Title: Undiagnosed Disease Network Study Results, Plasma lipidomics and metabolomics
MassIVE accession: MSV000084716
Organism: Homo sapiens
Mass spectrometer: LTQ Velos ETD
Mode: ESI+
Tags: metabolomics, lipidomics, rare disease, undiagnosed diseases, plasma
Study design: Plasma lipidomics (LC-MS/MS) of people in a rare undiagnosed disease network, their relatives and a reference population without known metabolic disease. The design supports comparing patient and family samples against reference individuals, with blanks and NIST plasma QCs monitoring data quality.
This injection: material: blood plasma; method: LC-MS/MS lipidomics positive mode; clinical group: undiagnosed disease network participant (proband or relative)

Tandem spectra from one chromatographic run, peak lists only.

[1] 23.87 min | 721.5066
(184.0647; 191), (465.0379; 222), (591.3478; 235), (597.5129; 211), (660.8293; 201), (661.5627; 468), (663.5110; 330), (685.5136; 222),
(703.5600; 999), (704.5247; 294)

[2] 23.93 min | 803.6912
(184.0371; 999), (185.0417; 203), (186.0614; 59), (784.6730; 85), (785.7460; 150)

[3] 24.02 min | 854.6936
(184.0396; 999), (185.0299; 132), (794.6464; 96), (795.6676; 149)

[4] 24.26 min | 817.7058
(184.0642; 999), (185.0340; 285), (186.0902; 91), (799.7259; 296)

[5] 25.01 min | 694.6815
(309.2923; 375), (311.3168; 394), (385.3550; 83), (618.7195; 81), (634.4302; 154), (635.3959; 75), (636.6086; 227), (676.6653; 999),
(677.5304; 321), (685.9883; 73)

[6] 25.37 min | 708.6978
(411.3757; 91), (578.5612; 103), (632.7386; 333), (648.5276; 116), (650.6973; 999), (662.5641; 99), (663.5571; 553), (672.6630; 78),
(690.6682; 457), (691.6212; 214)

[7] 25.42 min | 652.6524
(266.2846; 44), (280.2995; 58), (284.2955; 85), (297.2792; 112), (298.3109; 135), (311.2946; 93), (316.3216; 55), (354.3737; 60),
(616.6414; 50), (634.6496; 999)

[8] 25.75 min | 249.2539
(118.1233; 283), (132.1504; 999), (231.1589; 122)

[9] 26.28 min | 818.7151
(519.4975; 105), (520.5126; 169), (521.4945; 185), (522.4775; 66), (523.4952; 61), (600.5902; 134), (601.5761; 237), (783.7723; 83),
(801.0328; 95), (801.7950; 999)

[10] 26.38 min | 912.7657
(601.6234; 999), (877.8898; 45), (895.7870; 825)

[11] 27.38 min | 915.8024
(585.6310; 194), (611.7308; 290), (633.6837; 259), (635.6833; 392), (647.6262; 389), (659.6409; 283), (673.6063; 223), (855.7058; 449),
(897.7622; 999), (898.7556; 647)

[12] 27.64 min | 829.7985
(95.0854; 56), (225.2209; 119), (272.2959; 63), (523.4741; 418), (570.5474; 999)

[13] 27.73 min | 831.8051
(523.5265; 129), (524.5091; 377), (525.5059; 357), (549.5672; 54), (570.6475; 225), (571.6494; 915), (572.5995; 999), (575.5582; 90),
(814.9507; 149)

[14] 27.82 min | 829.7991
(95.0853; 69), (225.2214; 117), (272.2968; 68), (523.4727; 487), (570.5476; 999)

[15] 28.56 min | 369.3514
(135.1348; 187), (161.1549; 217), (203.1692; 192), (233.2106; 242), (243.2081; 352), (257.2640; 186), (259.2483; 196), (273.2628; 171),
(287.2965; 222), (369.3546; 999)

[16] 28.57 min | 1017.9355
(369.3636; 999), (493.5325; 89), (565.5342; 86), (647.6802; 307), (649.6576; 616), (729.6977; 49), (737.7783; 45)

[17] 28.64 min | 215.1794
(105.1091; 251), (107.1475; 143), (119.0509; 502), (121.1111; 398), (133.1118; 802), (135.0901; 238), (145.0671; 478), (159.1194; 999),
(173.1600; 476), (187.1814; 738)

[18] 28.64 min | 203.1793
(107.1196; 552), (123.1100; 73), (133.0816; 252), (135.1719; 116), (147.0890; 999), (161.1421; 339), (175.1641; 413)

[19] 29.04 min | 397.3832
(135.1093; 247), (161.1683; 265), (189.1838; 230), (203.2178; 237), (243.2134; 385), (257.2267; 323), (261.2566; 245), (287.2843; 206),
(315.3001; 213), (397.3784; 999)

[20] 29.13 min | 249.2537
(118.1507; 305), (132.1248; 999), (231.1682; 69)

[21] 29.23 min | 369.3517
(135.1241; 206), (161.1231; 247), (189.1730; 182), (203.1577; 183), (233.2003; 229), (243.2182; 365), (257.2118; 195), (259.2389; 204),
(287.2578; 221), (369.3487; 999)

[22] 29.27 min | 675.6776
(305.2557; 259), (306.2366; 382), (307.2419; 137), (369.4409; 52), (658.5540; 17), (675.6777; 999)

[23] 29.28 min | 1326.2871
(306.1722; 228), (673.5856; 186), (674.7655; 536), (700.9177; 191), (719.6118; 172), (1010.9609; 155), (1016.0960; 152), (1250.3202; 157),
(1268.1633; 421), (1326.2909; 999)

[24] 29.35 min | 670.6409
(303.2603; 291), (369.3229; 334), (371.4019; 479), (523.6075; 137), (583.3643; 258), (611.5009; 214), (612.6182; 212), (635.5155; 224),
(652.7097; 999), (653.5653; 677)

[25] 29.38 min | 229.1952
(119.1067; 295), (121.1227; 352), (133.0813; 560), (135.0883; 346), (145.1051; 169), (147.0909; 999), (159.1151; 529), (173.1835; 765),
(187.1762; 562), (201.2195; 563)

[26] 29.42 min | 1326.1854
(413.4119; 183), (673.9101; 999), (674.8123; 530), (923.8486; 201), (1064.0533; 188), (1267.2863; 344), (1269.0220; 252), (1282.4128; 423),
(1296.2017; 493), (1308.4940; 375)

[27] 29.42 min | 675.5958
(147.1172; 26), (161.1325; 26), (305.2456; 647), (306.2489; 588), (307.2520; 105), (369.3525; 73), (370.3553; 127), (371.3586; 43),
(675.5969; 999)

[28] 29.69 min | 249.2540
(118.1445; 295), (132.1442; 999), (231.1195; 83)

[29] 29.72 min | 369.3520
(135.1100; 563), (147.0983; 474), (161.1583; 699), (189.1671; 521), (203.1902; 538), (233.2306; 655), (243.1888; 999), (257.2296; 654),
(259.2394; 552), (287.2593; 559)

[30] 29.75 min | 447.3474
(85.0988; 313), (99.1128; 210), (141.1056; 792), (142.1263; 394), (289.1969; 512), (290.1277; 999), (307.1732; 192), (308.1835; 267),
(430.2268; 278), (431.2909; 269)

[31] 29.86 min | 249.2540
(118.1482; 294), (132.1260; 999), (231.1207; 98)

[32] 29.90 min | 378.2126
(99.0730; 184), (115.0836; 108), (123.1643; 125), (195.2352; 111), (318.2465; 357), (319.2875; 348), (320.1359; 194), (343.2234; 175),
(360.2974; 999), (361.2770; 508)

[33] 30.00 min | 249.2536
(118.1152; 277), (132.1581; 999), (231.1699; 107)

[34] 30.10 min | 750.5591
(620.4390; 75), (626.6642; 52), (665.3006; 107), (690.2583; 201), (692.4241; 60), (715.5264; 77), (732.6337; 362), (733.4559; 71),
(742.0088; 53), (750.5684; 999)

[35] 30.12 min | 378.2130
(115.1321; 196), (123.1240; 204), (248.3139; 139), (318.2765; 273), (319.1342; 211), (320.1028; 129), (342.2900; 147), (343.2093; 150),
(360.2061; 999), (361.1665; 763)

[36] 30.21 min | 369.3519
(135.0889; 556), (147.1066; 500), (161.1279; 646), (189.1402; 540), (203.1671; 541), (233.2149; 660), (243.1921; 999), (257.2455; 608),
(259.2100; 555), (287.2389; 650)

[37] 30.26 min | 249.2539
(118.1517; 310), (132.1233; 999), (231.1250; 86)

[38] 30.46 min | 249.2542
(118.0842; 310), (132.1376; 999), (231.1496; 94)

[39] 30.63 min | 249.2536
(118.1216; 299), (132.0962; 999), (231.1299; 110), (249.2558; 161)

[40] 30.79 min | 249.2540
(118.1419; 298), (132.1334; 999), (231.1823; 108)

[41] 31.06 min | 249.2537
(118.1574; 296), (132.1518; 999), (231.1671; 107)

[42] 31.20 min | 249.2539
(118.1470; 304), (132.1115; 999), (231.1581; 106)

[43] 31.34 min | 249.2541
(118.1044; 255), (132.1462; 999), (231.1807; 113)

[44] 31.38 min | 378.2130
(97.1149; 209), (99.1152; 214), (113.0776; 209), (248.2400; 239), (318.1974; 625), (319.2366; 448), (320.2502; 273), (342.3034; 219),
(360.2406; 999), (361.2348; 905)

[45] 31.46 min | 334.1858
(97.0471; 334), (123.1153; 264), (149.1691; 260), (169.1672; 308), (171.0556; 365), (215.0997; 999), (274.2172; 503), (299.1293; 262),
(316.1584; 979), (317.2167; 928)

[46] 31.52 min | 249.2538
(118.1254; 290), (132.1225; 999), (231.0928; 80)

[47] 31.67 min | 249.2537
(118.1262; 307), (132.1370; 999), (231.1498; 76)

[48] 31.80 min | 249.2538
(118.1400; 298), (132.1367; 999), (231.1344; 96)

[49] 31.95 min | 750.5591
(620.4598; 136), (665.4515; 370), (689.8125; 135), (690.5825; 555), (691.3467; 169), (692.4270; 239), (707.2994; 150), (714.2441; 138),
(732.6079; 999), (733.5245; 338)

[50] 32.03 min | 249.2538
(118.1046; 321), (132.0587; 999), (231.1288; 107)

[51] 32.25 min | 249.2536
(118.1206; 315), (132.0935; 999), (231.2097; 89)

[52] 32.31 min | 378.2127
(97.1205; 144), (141.1261; 143), (248.2209; 157), (318.2686; 334), (319.2934; 369), (342.1953; 197), (343.2681; 152), (359.4074; 147),
(360.2682; 999), (361.1327; 638)

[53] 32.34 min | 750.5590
(629.2670; 162), (665.2575; 347), (676.2718; 181), (689.7431; 182), (690.4885; 538), (692.5676; 214), (714.4722; 192), (731.9135; 183),
(732.6844; 999), (733.5004; 357)

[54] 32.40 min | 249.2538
(118.1231; 283), (132.1159; 999), (231.1710; 132)

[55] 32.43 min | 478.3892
(361.0097; 143), (391.2541; 140), (393.1275; 145), (418.2223; 278), (419.1359; 393), (420.1750; 221), (421.1904; 153), (443.2284; 236),
(460.2549; 777), (461.2406; 999)

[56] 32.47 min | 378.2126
(97.1278; 197), (99.0301; 284), (115.1224; 189), (195.1881; 172), (317.9950; 440), (319.2191; 329), (320.2560; 189), (343.2662; 201),
(360.1744; 999), (361.2196; 777)

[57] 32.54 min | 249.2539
(118.0997; 281), (132.1292; 999), (231.1800; 103)

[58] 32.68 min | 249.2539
(118.1480; 317), (132.1353; 999), (231.1173; 96)

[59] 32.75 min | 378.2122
(101.0768; 121), (123.1446; 127), (248.1118; 131), (290.1540; 187), (318.2124; 301), (319.1536; 366), (342.3107; 140), (343.1852; 239),
(360.1912; 999), (361.2266; 911)

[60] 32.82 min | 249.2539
(118.0731; 278), (132.1087; 999), (231.1285; 108)

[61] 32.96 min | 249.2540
(118.0947; 301), (132.1413; 999), (231.1518; 101), (249.2510; 167)

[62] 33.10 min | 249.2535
(118.1171; 300), (132.1215; 999), (231.1848; 91)

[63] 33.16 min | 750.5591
(479.4481; 126), (665.4515; 276), (689.8930; 183), (690.5638; 275), (691.8035; 135), (692.6830; 196), (714.4264; 120), (715.6840; 208),
(732.7058; 999), (733.6660; 330)

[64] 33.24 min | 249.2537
(118.1502; 288), (132.1372; 999), (231.1507; 106)

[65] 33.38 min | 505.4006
(417.3746; 232), (431.2750; 123), (443.3965; 104), (445.2276; 590), (447.1981; 323), (461.1012; 213), (469.2558; 227), (487.2976; 999),
(488.2559; 295), (497.0719; 122)

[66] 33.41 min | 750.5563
(620.5167; 196), (665.2538; 328), (689.9883; 292), (690.6806; 586), (692.4536; 280), (714.3996; 213), (715.3522; 191), (731.4495; 161),
(732.6328; 999), (733.6616; 566)

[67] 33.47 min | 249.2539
(118.1072; 293), (132.1410; 999), (231.1779; 99)

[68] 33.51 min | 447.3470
(85.0443; 312), (99.0406; 255), (141.0973; 832), (142.1265; 467), (289.0782; 635), (290.0984; 999), (308.1495; 373), (430.3040; 216),
(431.1988; 293), (447.3418; 663)

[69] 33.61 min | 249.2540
(118.1484; 284), (132.1323; 999), (231.1180; 95)

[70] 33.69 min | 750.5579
(665.3135; 543), (689.8893; 281), (690.6324; 582), (691.6817; 173), (692.5404; 383), (706.3113; 246), (715.5177; 220), (731.9509; 232),
(732.6747; 999), (733.6408; 496)

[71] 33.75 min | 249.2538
(118.1190; 293), (132.1598; 999), (231.1462; 119)

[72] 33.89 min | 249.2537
(118.1321; 309), (132.1196; 999), (231.1080; 85)

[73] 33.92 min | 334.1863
(113.0876; 186), (131.1297; 184), (167.1460; 194), (171.2089; 153), (215.1476; 725), (288.2264; 183), (290.1570; 189), (299.2084; 253),
(316.2020; 895), (317.2451; 999)

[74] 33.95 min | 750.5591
(620.5325; 163), (662.4732; 127), (665.2755; 217), (689.5773; 154), (690.5703; 538), (692.3851; 235), (715.4894; 143), (731.9422; 138),
(732.7206; 999), (733.5543; 322)

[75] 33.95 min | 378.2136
(93.9366; 555), (97.0644; 650), (99.0440; 902), (108.0259; 484), (150.0298; 591), (158.0751; 484), (190.9701; 495), (244.7967; 457),
(299.7208; 478), (360.2545; 999)
